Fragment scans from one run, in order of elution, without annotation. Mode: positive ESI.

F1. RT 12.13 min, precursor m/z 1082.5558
top (60-100%):
810.5990, 811.6016
high (25-60%):
421.2263
mid (5-25%):
812.6237, 146.9832, 808.5912, 878.5833, 751.5209, 226.9505, 627.5281

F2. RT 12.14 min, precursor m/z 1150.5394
top (60-100%):
810.6014
high (25-60%):
811.6042
mid (5-25%):
808.5944, 812.5803, 752.5249, 627.5356, 751.5198, 810.4927, 878.5977, 725.5523

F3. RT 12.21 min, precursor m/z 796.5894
top (60-100%):
146.9816
high (25-60%):
184.0736, 226.9501, 613.5151
mid (5-25%):
737.5215, 158.9667, 591.5460, 543.5038, 614.5260, 207.9942

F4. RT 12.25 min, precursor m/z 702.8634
top (60-100%):
226.9509
mid (5-25%):
158.9634, 184.0720, 362.9244, 430.9109, 294.9371
low (0-5%):
227.9544

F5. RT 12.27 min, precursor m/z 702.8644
top (60-100%):
226.9504
high (25-60%):
184.0730
mid (5-25%):
158.9637, 362.9268
low (0-5%):
430.9088, 227.9528, 294.9364

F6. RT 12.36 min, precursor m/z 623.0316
top (60-100%):
540.0091, 623.0308
high (25-60%):
558.0187, 477.9843
mid (5-25%):
393.9675, 476.0043, 413.9761, 455.9844, 415.9729, 457.9779

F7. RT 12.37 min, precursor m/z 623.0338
top (60-100%):
623.0327, 540.0052
high (25-60%):
477.9895, 558.0051
mid (5-25%):
475.9932, 393.9669, 455.9858, 541.0165, 413.9781, 351.9593

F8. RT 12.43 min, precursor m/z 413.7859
top (60-100%):
339.2198
high (25-60%):
357.2283, 321.2096, 337.2037
mid (5-25%):
359.2433, 163.0138, 184.0697, 341.2337, 362.2224, 340.2104

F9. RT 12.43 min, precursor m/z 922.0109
top (60-100%):
922.0134
mid (5-25%):
226.9548, 301.1205, 239.1512, 512.8055, 668.5562, 288.9285, 506.3568, 793.7802, 234.9236

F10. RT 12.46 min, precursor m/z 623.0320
top (60-100%):
540.0062, 623.0304
high (25-60%):
477.9884, 558.0170, 393.9679, 475.9912
mid (5-25%):
455.9854, 413.9765, 415.9734, 331.9535

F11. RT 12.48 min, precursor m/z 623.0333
top (60-100%):
623.0322, 540.0063
high (25-60%):
477.9886, 558.0186
mid (5-25%):
455.9836, 475.9952, 393.9668, 413.9755, 415.9727, 541.0116

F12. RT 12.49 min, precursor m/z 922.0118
top (60-100%):
922.0155
mid (5-25%):
301.1333, 789.9907
low (0-5%):
226.9491, 754.3887, 677.9799, 818.8646, 624.6581, 859.8332

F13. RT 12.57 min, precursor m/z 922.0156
top (60-100%):
922.0128
mid (5-25%):
301.1324
low (0-5%):
789.9557, 770.0531, 691.7238, 301.0437, 273.9519

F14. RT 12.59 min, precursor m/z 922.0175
top (60-100%):
922.0125
mid (5-25%):
301.1435
low (0-5%):
115.0372, 302.1405, 797.6271, 694.7561

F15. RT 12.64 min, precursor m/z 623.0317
top (60-100%):
540.0055, 623.0328
high (25-60%):
477.9883, 558.0153, 475.9928
mid (5-25%):
393.9698, 455.9825, 415.9732, 413.9768, 541.0084

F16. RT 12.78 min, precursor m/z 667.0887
top (60-100%):
622.0250
mid (5-25%):
623.0147, 623.0455, 621.9018, 540.0099
low (0-5%):
558.0268, 477.9933, 517.8803, 455.9886, 211.9773

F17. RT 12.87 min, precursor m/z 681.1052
top (60-100%):
622.0295
mid (5-25%):
623.0378, 623.0114, 540.0001, 621.9185, 558.0153
low (0-5%):
494.7629

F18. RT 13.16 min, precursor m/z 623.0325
top (60-100%):
540.0057, 623.0319
high (25-60%):
477.9902, 558.0186
mid (5-25%):
475.9940, 393.9698, 455.9887, 415.9721, 413.9753, 541.0067

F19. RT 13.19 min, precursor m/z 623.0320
top (60-100%):
540.0057, 623.0331
high (25-60%):
477.9887, 558.0172
mid (5-25%):
393.9695, 475.9952, 455.9865, 415.9726, 413.9769, 541.0076

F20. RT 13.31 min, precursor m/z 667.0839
top (60-100%):
622.0300
mid (5-25%):
623.0247, 540.0118, 558.0237
low (0-5%):
621.8038, 624.0546, 225.1474, 621.8586, 477.9793, 245.9429

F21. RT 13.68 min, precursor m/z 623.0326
top (60-100%):
540.0063, 623.0307
high (25-60%):
477.9897, 558.0169
mid (5-25%):
475.9935, 393.9704, 455.9880, 413.9773, 415.9729, 541.0121

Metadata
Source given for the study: animalia
MS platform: maXis
Preparation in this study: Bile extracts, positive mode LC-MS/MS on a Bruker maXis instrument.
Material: bile
Method: positive mode LC-MS/MS, maXis
Data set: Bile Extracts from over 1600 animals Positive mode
